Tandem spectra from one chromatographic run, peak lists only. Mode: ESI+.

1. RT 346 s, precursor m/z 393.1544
[[393.152, 100] [375.187, 15] [375.140, 26] [357.172, 14] [357.133, 17] [347.150, 18] [329.176, 22] [329.138, 27] [311.164, 15] [311.129, 12] [301.144, 13] [283.170, 10] [283.133, 15] [269.154, 13] [269.118, 11] [227.144, 10] [227.107, 12] [223.112, 11] [183.117, 10] [171.118, 13] [157.102, 12] [109.065, 11]]

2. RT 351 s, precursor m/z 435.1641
[[435.158, 100] [417.194, 15] [417.152, 13] [399.185, 7] [399.141, 7] [389.159, 9] [371.189, 9] [371.149, 15] [353.174, 19] [343.191, 7] [343.154, 7] [311.162, 9] [311.128, 6] [253.122, 9] [187.113, 6] [177.091, 9] [175.111, 7] [173.096, 7] [171.117, 9] [123.081, 7] [119.086, 9] [109.065, 7]]

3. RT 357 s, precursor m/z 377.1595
[[377.157, 100] [359.187, 9] [359.150, 22] [341.174, 6] [341.138, 10] [331.154, 11] [315.157, 6] [313.180, 6] [313.144, 12] [299.129, 5] [295.133, 8] [285.149, 8] [271.133, 9] [269.153, 7] [267.139, 8] [253.123, 7] [239.143, 7] [225.128, 6] [197.132, 6] [171.117, 6] [123.081, 6] [109.065, 7]]

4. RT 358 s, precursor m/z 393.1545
[[393.149, 100] [375.185, 22] [375.140, 27] [357.171, 15] [357.132, 20] [347.149, 22] [329.176, 20] [329.139, 28] [315.159, 11] [311.165, 11] [301.144, 17] [287.128, 12] [283.170, 14] [283.134, 12] [269.155, 15] [269.118, 10] [259.133, 14] [255.139, 11] [241.123, 14] [239.144, 12] [177.091, 11] [171.118, 12]]

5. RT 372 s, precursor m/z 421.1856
[[421.191, 100] [403.177, 26] [385.165, 18] [375.181, 16] [359.185, 10] [357.170, 25] [343.155, 9] [339.159, 17] [329.174, 13] [315.159, 12] [311.165, 20] [297.149, 13] [293.153, 11] [279.140, 11] [269.119, 10] [265.123, 9] [255.139, 12] [225.127, 10] [223.148, 10] [215.106, 9] [119.086, 11] [83.049, 10]]

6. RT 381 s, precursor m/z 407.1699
[[407.166, 100] [389.198, 19] [389.156, 23] [371.188, 17] [371.148, 14] [361.167, 13] [343.190, 10] [343.153, 21] [329.140, 11] [325.179, 11] [325.144, 10] [315.160, 17] [301.145, 11] [297.149, 13] [269.155, 16] [255.138, 14] [229.123, 11] [185.133, 11] [183.117, 10] [121.102, 9] [119.086, 9] [109.065, 11]]

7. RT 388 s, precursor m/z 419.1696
[[419.165, 100] [401.201, 9] [401.157, 15] [383.188, 6] [383.147, 8] [373.162, 8] [355.192, 8] [355.154, 11] [337.181, 9] [337.142, 7] [327.159, 6] [313.144, 6] [309.149, 6] [299.129, 6] [267.139, 7] [251.145, 5] [209.133, 5] [161.096, 5] [157.101, 7] [109.065, 7] [105.070, 6] [93.070, 6]]

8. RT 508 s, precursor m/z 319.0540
[[301.179, 2] [296.072, 2] [278.027, 2] [273.022, 15] [255.012, 29] [250.006, 83] [247.087, 2] [231.996, 100] [213.984, 6]]

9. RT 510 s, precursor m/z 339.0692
[[334.064, 27] [316.053, 100] [306.069, 16] [303.159, 4] [298.043, 12] [288.059, 40] [275.164, 3] [270.046, 5] [229.123, 4] [191.106, 3] [171.116, 2] [143.997, 2] [125.987, 2] [121.102, 4] [120.981, 9] [105.070, 3] [102.970, 18] [97.065, 3] [84.960, 96]]

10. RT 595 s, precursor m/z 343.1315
[[343.132, 100] [325.181, 3] [296.296, 6] [275.201, 5] [193.123, 3] [185.133, 4] [159.117, 3] [139.112, 5] [133.101, 4] [131.086, 3] [123.081, 4] [121.101, 3] [119.086, 3] [115.076, 4] [111.081, 4] [107.086, 6] [95.086, 3] [95.016, 6] [93.070, 3] [91.054, 3] [83.086, 4] [81.070, 5]]

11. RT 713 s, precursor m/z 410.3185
[[410.318, 43] [395.295, 66] [354.256, 36] [339.232, 100] [298.192, 6] [283.170, 38] [227.107, 14]]

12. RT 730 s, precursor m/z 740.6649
[[740.665, 100] [619.883, 1] [541.471, 15] [403.330, 19] [265.007, 1] [170.211, 1] [121.102, 2] [101.045, 1] [94.988, 1]]

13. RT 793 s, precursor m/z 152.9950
[[140.976, 10] [135.970, 18] [133.975, 5] [130.017, 6] [129.979, 33] [118.968, 5] [117.960, 27] [115.964, 6] [112.018, 37] [111.968, 62] [111.020, 4] [109.020, 7] [101.011, 11] [100.014, 38] [98.017, 10] [98.007, 53] [97.010, 11] [89.002, 100] [88.953, 16] [88.023, 7] [88.004, 14] [79.997, 6]]

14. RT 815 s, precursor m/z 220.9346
[[203.107, 5] [193.122, 3] [179.106, 7] [175.112, 6] [165.055, 10] [161.096, 13] [137.059, 6] [133.101, 3] [90.977, 100]]

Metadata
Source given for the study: environmental samples
MS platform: Q Exactive
Material: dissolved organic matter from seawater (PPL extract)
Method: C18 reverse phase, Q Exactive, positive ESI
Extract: solid phase extraction (PPL), methanol
Dataset: Lab ETNP 2017 and 2018
